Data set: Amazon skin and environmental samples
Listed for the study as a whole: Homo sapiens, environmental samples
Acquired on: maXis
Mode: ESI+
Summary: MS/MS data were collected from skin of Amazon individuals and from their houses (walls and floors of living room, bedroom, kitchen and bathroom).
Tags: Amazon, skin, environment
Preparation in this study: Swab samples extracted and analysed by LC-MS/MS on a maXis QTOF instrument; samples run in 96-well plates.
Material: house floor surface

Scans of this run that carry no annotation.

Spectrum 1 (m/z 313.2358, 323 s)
313.2328	999
279.2293	675
277.2144	533
121.0998	439
297.2380	403
295.2243	381
95.0840	376
259.2093	329
185.1193	305
165.1292	299
204.1382	283
293.2068	283
295.1710	247
181.1625	239

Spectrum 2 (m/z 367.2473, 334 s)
367.2459	999
275.1977	676
276.2035	569
352.0877	276
177.1248	250
349.2342	250
173.1259	227
365.2250	195
207.1359	182
351.2458	169
264.2003	167
143.1202	163
95.0868	160
107.0874	160

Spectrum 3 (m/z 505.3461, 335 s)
503.3319	999
505.3430	943
107.0888	133
266.1686	107
443.3260	105
485.3136	97
292.2279	95
223.1370	94
347.1926	93
223.1875	92
269.0826	91
231.2211	90
292.1668	88
339.2578	87

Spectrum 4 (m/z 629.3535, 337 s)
611.3423	999
627.3622	939
387.2377	834
299.1500	693
171.1005	628
227.1283	616
626.3410	556
442.2446	528
245.1374	475
189.1097	467
613.3364	467
609.3518	459
153.0891	451
179.1050	439

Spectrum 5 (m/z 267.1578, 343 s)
267.1560	999
249.1387	190
136.0301	160
209.1161	160
208.1742	150
141.0963	142
167.1102	129
250.1327	129
265.2095	129
121.1069	120
225.1282	118
115.0777	117
143.0831	117
227.1252	117

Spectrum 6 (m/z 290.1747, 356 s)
290.1746	999
135.0819	401
188.0723	333
151.1104	291
220.0942	253
112.0734	244
207.0599	229
167.0658	223
271.2066	220
146.0557	187
151.1448	181
219.0930	181
221.0986	181
187.1481	178

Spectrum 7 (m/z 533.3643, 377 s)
533.3663	999
531.3647	179
227.1241	115
530.3513	99
371.2415	80
175.1100	77
125.0941	72
214.1103	71
513.3080	71
245.1365	63
337.2801	62
213.1137	60
189.1124	59
421.2267	53

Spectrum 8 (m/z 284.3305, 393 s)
284.3317	999
267.2296	111
265.2245	76
171.1356	62
147.1148	54
241.0175	54
254.1323	54
135.1201	52
137.0569	52
267.1946	52
221.2228	51
169.1279	49
231.2121	49
265.1470	48

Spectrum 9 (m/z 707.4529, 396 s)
707.4539	999
587.4031	120
705.4802	101
627.4713	65
705.4081	65
673.4354	49
177.1153	48
606.4185	46
415.2372	45
401.2225	43
671.4135	43
227.2004	42
291.2003	39
133.0859	38

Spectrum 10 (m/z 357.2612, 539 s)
357.2627	999
355.2840	260
203.1198	55
347.9305	51
103.0529	43
205.1592	43
338.3434	43
107.0716	39
273.1649	39
180.1103	35
195.1000	35
261.2586	33
323.1786	33
213.1227	33

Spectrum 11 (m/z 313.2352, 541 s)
313.2339	999
311.2552	85
155.1080	59
99.0818	55
166.0986	55
85.0982	54
165.1060	52
277.2146	51
140.9808	50
185.1340	50
256.1170	50
102.0703	46
267.0616	45
253.1952	44

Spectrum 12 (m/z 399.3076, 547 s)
399.3082	999
161.1313	73
144.1089	56
143.0156	54
184.0805	51
257.2316	51
129.0568	51
81.0701	49
379.2072	48
327.1467	47
99.1173	46
109.1014	45
133.0875	45
184.9798	45

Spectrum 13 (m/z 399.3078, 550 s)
399.3088	999
397.2905	112
397.3436	84
397.3881	71
299.1592	60
110.0725	59
97.1029	57
213.1660	48
98.1065	47
189.1644	45
123.1125	45
231.1213	45
285.2657	44
299.1385	43

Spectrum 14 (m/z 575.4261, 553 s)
575.4247	999
319.1866	842
573.4134	647
572.4190	143
320.1872	134
317.1712	129
573.9001	90
370.2448	86
155.0684	82
329.8709	82
439.3338	82
262.0882	80
541.4963	79
111.0781	77

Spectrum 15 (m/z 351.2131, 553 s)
351.2137	999
335.2814	351
349.1934	278
349.2395	174
336.2842	150
333.2000	138
223.1105	113
209.1363	93
247.2236	93
240.0841	90
317.0960	90
334.2067	87
99.0402	85
306.1262	85

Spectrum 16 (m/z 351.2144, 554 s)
351.2147	999
349.1935	417
336.2832	149
335.2793	83
349.1566	71
195.1249	63
133.0807	56
271.1838	54
333.3037	54
334.2064	54
333.2010	51
335.3201	47
281.1741	45
233.1023	44

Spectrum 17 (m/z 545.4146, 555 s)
261.1464	999
545.4135	953
543.4047	202
233.1134	127
331.7402	118
542.8571	113
137.1314	97
253.2679	95
175.0950	93
298.3705	93
303.2009	89
292.1602	85
135.1204	83
155.1773	83

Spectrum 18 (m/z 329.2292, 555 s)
329.2303	999
327.2978	130
86.1024	113
227.0533	99
293.2042	94
308.1712	94
275.1595	88
223.1222	82
327.1395	82
210.1177	80
263.8870	80
188.1132	79
267.1524	79
173.1040	74

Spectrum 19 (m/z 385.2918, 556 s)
385.2932	999
107.0484	88
277.1814	85
347.2483	84
383.3271	76
215.1764	74
341.3572	70
160.0943	69
335.2508	69
241.1965	64
383.2784	62
311.2991	61
338.3300	61
233.2236	60

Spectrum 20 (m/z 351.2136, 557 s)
351.2171	999
349.1985	358
335.2786	312
333.2043	190
333.3026	150
336.2795	122
133.0807	112
229.2122	102
349.2405	100
290.0876	92
205.1249	90
311.1133	90
294.1411	89
337.1354	89

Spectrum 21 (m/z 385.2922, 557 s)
385.2935	999
383.3070	124
186.9888	71
217.0762	68
340.3647	67
141.0515	64
163.1169	63
251.1210	63
218.1583	59
121.1047	58
145.0963	57
383.4388	55
364.2139	53
135.0441	52

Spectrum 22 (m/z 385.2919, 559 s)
385.2944	999
383.2708	147
311.2817	102
383.3094	100
306.1505	79
106.0634	72
177.1609	70
274.1547	70
343.2885	70
349.2407	70
247.1767	68
326.1660	64
383.4001	63
200.0713	60

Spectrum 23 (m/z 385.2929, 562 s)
385.2921	999
383.3102	113
383.2141	85
383.2727	83
161.1348	80
129.0975	66
383.3415	66
155.1030	65
168.1674	63
283.0574	63
259.2443	62
95.0840	59
290.0503	58
345.2507	56

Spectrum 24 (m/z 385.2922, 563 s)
385.2926	999
349.3521	66
123.1192	65
247.1735	63
205.0367	62
281.0542	62
319.1898	57
207.0085	55
180.1503	53
320.3292	52
267.1492	51
175.1503	50
253.0876	50
383.2132	49

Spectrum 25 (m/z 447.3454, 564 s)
447.3460	999
445.3091	498
321.2086	132
400.2455	132
412.3752	130
179.1004	118
445.2580	118
217.0908	115
313.0308	115
342.3571	115
307.1600	110
311.1063	104
149.1303	103
142.1655	101

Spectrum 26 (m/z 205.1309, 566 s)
205.1313	999
101.0583	304
178.1237	284
144.1005	264
130.0843	205
165.0804	198
137.0756	183
161.0844	165
127.0726	137
160.0843	137
106.0614	129
136.0858	114
165.1136	114
122.0715	112

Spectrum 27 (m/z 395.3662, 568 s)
395.3651	999
145.1003	454
393.2149	399
378.3286	227
379.3083	209
89.0606	206
241.2244	196
393.3077	196
252.1271	188
241.1913	175
377.3212	175
329.3208	170
377.2048	170
99.1154	164

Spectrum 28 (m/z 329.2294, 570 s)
329.2313	999
296.1801	130
191.1437	111
157.1273	103
287.0077	103
327.2473	99
91.9808	97
327.1790	87
222.2204	74
325.0609	74
191.9085	72
289.1436	66
191.1052	52
290.1620	50

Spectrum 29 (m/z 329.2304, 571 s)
329.2289	999
185.0500	132
151.1105	130
327.1502	130
267.1620	117
99.0500	114
327.2569	114
257.0753	112
311.2223	108
111.0822	102
286.2773	102
192.0270	101
189.1206	99
301.1204	99

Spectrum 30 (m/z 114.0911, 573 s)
114.0911	999
113.1097	143

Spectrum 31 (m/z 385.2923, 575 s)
385.2937	999
383.2931	85
351.2090	67
265.1678	64
309.1530	62
249.0746	56
383.1926	56
158.1559	55
291.2538	54
329.1963	53
319.1493	52
349.2409	52
174.1363	51
270.1178	51

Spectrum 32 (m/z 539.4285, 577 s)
539.4291	999
537.2554	133
158.9621	116
537.6153	113
145.1253	90
253.1543	79
250.2548	77
429.3122	75
438.3888	75
141.1391	74
353.0633	74
360.2454	72
435.3099	72
175.1084	71

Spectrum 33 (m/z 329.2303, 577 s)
329.2292	999
149.0941	96
275.1467	95
295.2234	93
135.1137	90
295.1995	87
153.0894	86
327.2530	81
219.1287	78
289.1474	75
309.2091	74
293.2319	72
285.0984	71
174.0970	69

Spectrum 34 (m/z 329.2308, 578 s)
329.2298	999
179.0713	106
195.1695	96
263.0612	87
327.2118	87
327.2469	83
242.1239	79
141.0918	76
275.1927	73
289.1743	72
295.1890	72
211.1306	70
146.1111	69
247.1862	68

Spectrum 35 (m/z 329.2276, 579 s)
329.2283	999
99.0540	116
327.1431	112
327.2582	109
86.0563	105
253.1950	103
137.0941	100
289.2112	98
228.0159	87
313.1960	87
125.0942	85
311.2254	85
129.0862	80
276.1992	80

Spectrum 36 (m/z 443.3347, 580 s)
443.3362	999
441.3313	125
165.0931	106
113.0056	103
251.1588	102
399.2571	102
286.1461	100
270.0932	97
373.2227	96
215.0889	93
381.0484	93
171.1140	87
85.0981	83
172.0932	80

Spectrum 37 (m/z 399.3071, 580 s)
399.3086	999
199.0730	32
301.1479	28
332.9816	25
397.2905	24
380.3134	23
146.0821	23
91.9827	22
299.1629	22
397.3709	21
283.1408	21
343.1961	21
292.9965	20
250.9098	19

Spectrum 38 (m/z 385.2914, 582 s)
385.2919	999
383.2750	129
383.3165	119
338.3556	95
149.1036	88
184.8878	81
215.1064	77
127.1061	76
172.1011	72
106.0613	69
125.0836	65
111.0906	62
175.0397	60
221.1636	58

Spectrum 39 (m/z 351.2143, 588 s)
351.2160	999
349.2003	259
335.2791	120
333.2986	88
133.0900	62
177.1028	54
165.1111	46
333.2004	45
201.1836	44
283.1545	44
240.0464	43
249.1498	43
127.0861	41
335.2184	41

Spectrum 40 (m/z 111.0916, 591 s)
111.0915	999
109.0217	79

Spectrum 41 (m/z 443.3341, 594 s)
443.3348	999
441.3238	84
400.2536	75
441.1956	73
87.0440	72
191.1878	65
239.0064	65
385.1772	63
130.0888	62
243.0620	62
441.3821	58
215.0920	57
235.1130	55
240.0772	55

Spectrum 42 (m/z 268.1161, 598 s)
268.1150	999
186.1145	852
187.1139	691
172.1001	588
208.0911	529
244.9874	522
153.0942	470
227.1013	463
185.0069	456
207.1430	456
142.9991	434
125.0992	426
107.0855	411
139.1104	411

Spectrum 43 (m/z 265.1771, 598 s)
165.1130	999
206.1389	974
207.1255	894
124.0843	602
135.0881	546
185.0340	546
231.1427	472
117.9835	459
162.9925	428
189.1098	422
145.0628	397
150.9763	397
153.0671	397
207.0914	360

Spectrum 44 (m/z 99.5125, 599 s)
88.0042	999
97.0099	735
87.0031	469
98.0057	339
78.9987	244
83.9977	210
91.0070	204
89.0024	179
79.9975	166
97.0286	97
96.0110	92
90.0086	80
91.9904	63
79.0275	57

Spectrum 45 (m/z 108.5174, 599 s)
98.0142	999
87.0027	450
96.0096	313
89.0078	204
86.0053	121
89.0568	112
97.0080	112
85.9475	107
90.9474	104
82.0234	86
89.9087	86
77.0018	84
99.0144	75
98.1223	54

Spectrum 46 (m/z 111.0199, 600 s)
87.0035	999
99.0133	675
97.0097	254
96.0085	229
88.0038	192
100.0126	171
77.9987	144
89.0009	130
90.0063	130
98.0075	92
97.0268	83
111.0198	81
109.0180	73
88.0232	67
